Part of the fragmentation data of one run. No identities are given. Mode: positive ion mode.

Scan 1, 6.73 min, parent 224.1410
dominant at m/z 165.0559.
intermediate at m/z 79.0551 93.0711 101.9499 121.0657.
minor at m/z 58.0642 91.0544 94.0710 95.0830 99.9686 100.1135 119.0506 120.0537 122.0681 137.9622 142.9748 166.0581 182.9688.

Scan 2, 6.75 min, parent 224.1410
dominant at m/z 165.0556.
intermediate at m/z 93.0708 101.9501 121.0648 166.0583.
minor at m/z 58.0658 79.0531 81.0657 83.0873 99.9686 100.1130 119.0505 119.9601 137.9653 138.9755 142.9792 165.0891 182.9641.

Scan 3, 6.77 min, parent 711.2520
dominant at m/z 659.1314.
intermediate at m/z 131.0488.

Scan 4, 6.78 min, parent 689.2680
dominant at m/z 237.0746 645.2183.
intermediate at m/z 99.1129 111.0770 155.0729 173.0835 184.0713 193.0494 195.0885 217.1081 386.3077 438.3323 473.1437 601.1893 602.1905 606.2335 659.1297 672.4274.

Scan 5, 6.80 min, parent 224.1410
dominant at m/z 165.0563.
intermediate at m/z 93.0696 101.9510 121.0649 166.0587.
minor at m/z 60.0815 79.0539 91.0564 94.0735 99.9660 100.1119 119.0497 122.0648 138.9704 141.9366 142.9762 144.1386 182.9637.

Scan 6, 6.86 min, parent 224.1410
dominant at m/z 165.0553.
intermediate at m/z 93.0703 101.9502 121.0661.
minor at m/z 58.0661 60.0809 79.0543 91.0538 94.0742 99.9676 100.1142 119.0508 122.0672 137.9623 138.9682 142.9806 166.0587 183.0906.

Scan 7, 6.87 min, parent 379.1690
dominant at m/z 333.1475 365.0899.
intermediate at m/z 93.0665 122.0563 123.0423 152.9648 157.1049 198.8984 203.0022 208.0934 209.1946 277.1457 307.1828 334.1524 337.2528 351.2776 363.0167 370.0632.

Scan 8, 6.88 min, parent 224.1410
dominant at m/z 165.0552.
intermediate at m/z 93.0707 101.9507 121.0657.
minor at m/z 58.0651 79.0540 83.0843 91.0563 94.0740 100.1124 119.0514 122.0739 137.9658 141.9374 142.9777 166.0608 171.1098 182.9650.

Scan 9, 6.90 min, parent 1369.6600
dominant at m/z 625.1576 767.4496.
intermediate at m/z 626.1593 768.4464 769.4419.
minor at m/z 627.1586.

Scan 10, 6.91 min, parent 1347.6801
dominant at m/z 489.3722 507.3841.
intermediate at m/z 131.0484 163.0607 263.0920 295.1019 307.0793 321.0818 339.0911 401.3183 407.3290 419.3304 437.3459 490.3769 508.3860 537.3932 567.3813 683.4119.

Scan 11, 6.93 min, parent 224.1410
dominant at m/z 165.0552.
intermediate at m/z 93.0703 101.9505 121.0641 166.0590.
minor at m/z 58.0648 60.0814 79.0527 91.0542 99.9672 100.1122 119.0504 138.9729 141.9326 142.9775 182.9626 207.0332 208.0307.

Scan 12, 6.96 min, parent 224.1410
dominant at m/z 165.0547.
intermediate at m/z 93.0700 101.9507 121.0658 166.0552.
minor at m/z 58.0652 60.0814 79.0554 94.0734 99.9713 100.1123 119.0523 120.0524 122.0683 167.0587 182.9632 183.9636 207.0329.

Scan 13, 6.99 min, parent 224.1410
dominant at m/z 165.0554.
intermediate at m/z 93.0712 101.9503 121.0666 166.0576.
minor at m/z 58.0659 60.0814 79.0529 81.0721 83.0831 94.0726 99.9700 100.1135 119.0499 122.0667 141.9350 142.9785 182.9610.

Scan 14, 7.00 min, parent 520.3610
dominant at m/z 184.0736.
intermediate at m/z 337.2707.
minor at m/z 104.1069 175.1413 185.0818 207.1043 210.0552 258.1089 267.0693 315.2079 362.1906 382.1590 396.1288 421.3554 422.3482 479.2983 502.3335 503.3348.

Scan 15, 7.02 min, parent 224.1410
dominant at m/z 165.0551.
intermediate at m/z 93.0696 101.9503 121.0660.
minor at m/z 58.0647 79.0541 91.0542 99.9687 100.1124 119.0497 122.0702 137.9637 138.9767 142.9784 166.0585 167.0618 171.0598 182.9598.

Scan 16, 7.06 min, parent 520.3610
dominant at m/z 104.1075 184.0737.
intermediate at m/z 502.3285.
minor at m/z 86.0951 105.1107 185.0773 258.1123 337.2740 443.2607 503.3323 504.3317.

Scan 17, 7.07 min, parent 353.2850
dominant at m/z 261.2212.
intermediate at m/z 95.0856 109.1009 121.1023 135.1186 173.1347 243.2113 262.2241 296.2931 335.2593.
minor at m/z 81.0705 107.0857 123.1166 133.1015 147.1184 161.1356 163.1485 187.1504.

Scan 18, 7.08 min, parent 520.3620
dominant at m/z 104.1076 184.0739.
intermediate at m/z 502.3291.
minor at m/z 86.0963 105.1100 184.1116 185.0776 258.1098 337.2727 503.3319 504.3334.

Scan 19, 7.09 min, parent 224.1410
dominant at m/z 165.0558.
intermediate at m/z 93.0708 101.9518 121.0655.
minor at m/z 58.0637 60.0821 79.0552 94.0736 99.9715 100.1119 119.0502 122.0681 141.9266 141.9382 142.9752 145.9595 166.0584 182.9565.

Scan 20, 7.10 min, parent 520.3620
dominant at m/z 104.1079 184.0738.
intermediate at m/z 502.3295.
minor at m/z 86.0963 105.1112 185.0777 258.1107 337.2704 503.3321.

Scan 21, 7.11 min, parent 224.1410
dominant at m/z 165.0551.
intermediate at m/z 93.0702 101.9514 121.0650.
minor at m/z 58.0648 60.0798 79.0546 91.0535 98.9624 99.9708 100.1126 122.0695 137.9659 138.9734 142.9781 166.0596 167.0634 180.1269.

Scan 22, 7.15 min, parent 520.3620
dominant at m/z 184.0751.
intermediate at m/z 104.1077 502.3308.
minor at m/z 151.0680 253.2105 258.1090 337.2727 355.1386 356.0866 357.0833 359.2096 396.1159 398.0962 398.1140 407.2393 503.2310 503.3241 512.3779.

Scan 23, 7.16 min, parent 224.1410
dominant at m/z 165.0556.
intermediate at m/z 93.0708 101.9503 121.0654 166.0590.
minor at m/z 77.0406 79.0543 83.0839 91.0579 94.0735 99.9697 100.1113 119.0503 137.9655 141.9328 142.9763 164.0780 209.0240.

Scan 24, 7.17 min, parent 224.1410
dominant at m/z 165.0556.
intermediate at m/z 93.0714 101.9496 121.0638 166.0593.
minor at m/z 58.0641 79.0555 91.0569 94.0736 100.1120 114.9478 119.0508 122.0717 137.9653 138.9769 141.9395 142.9754 182.9645.

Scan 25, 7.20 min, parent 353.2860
dominant at m/z 261.2216.
intermediate at m/z 135.1169 149.1331 173.1329 243.2117 262.2243.
minor at m/z 81.0701 95.0864 107.0866 109.1017 121.1021 123.1176 145.1013 159.1159 161.1332 163.1477 187.1492 335.2584.

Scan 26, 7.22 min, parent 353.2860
dominant at m/z 261.2221.
intermediate at m/z 123.1173 135.1173 173.1339 243.2107 262.2253.
minor at m/z 81.0712 93.0697 95.0858 109.1010 121.1020 137.1320 145.1015 149.1337 159.1164 161.1313 163.1481 335.2593.

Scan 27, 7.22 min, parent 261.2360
dominant at m/z 95.0860 107.0863 121.1007 135.1171 136.9297 149.1326 163.1521 243.2028 243.2164.
intermediate at m/z 81.0705 93.0712 133.1044 145.1010 147.1161 187.1516 219.1679 223.9759 244.2204.

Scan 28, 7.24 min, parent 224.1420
dominant at m/z 165.0558.
intermediate at m/z 93.0706 101.9508 121.0653 166.0580.
minor at m/z 77.0436 79.0564 83.0859 91.0559 94.0730 99.9701 100.1131 119.0507 122.0669 141.1257 141.9373 143.1188 182.9620.

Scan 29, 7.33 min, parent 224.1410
dominant at m/z 165.0548.
intermediate at m/z 93.0695 101.9503 121.0651.
minor at m/z 58.0638 60.0823 79.0553 91.0536 94.0747 99.9721 100.1134 119.0503 122.0677 137.9648 142.9775 143.9538 166.0590 167.0816.

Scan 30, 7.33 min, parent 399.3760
dominant at m/z 296.2946.
intermediate at m/z 283.2628 297.2982.
minor at m/z 105.0348 129.0574 187.1121 284.2661 298.3053.

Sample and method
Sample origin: Camellia sinensis
Material: green tea
Project: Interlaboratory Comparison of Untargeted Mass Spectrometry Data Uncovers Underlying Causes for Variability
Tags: natural products, green tea, comparison
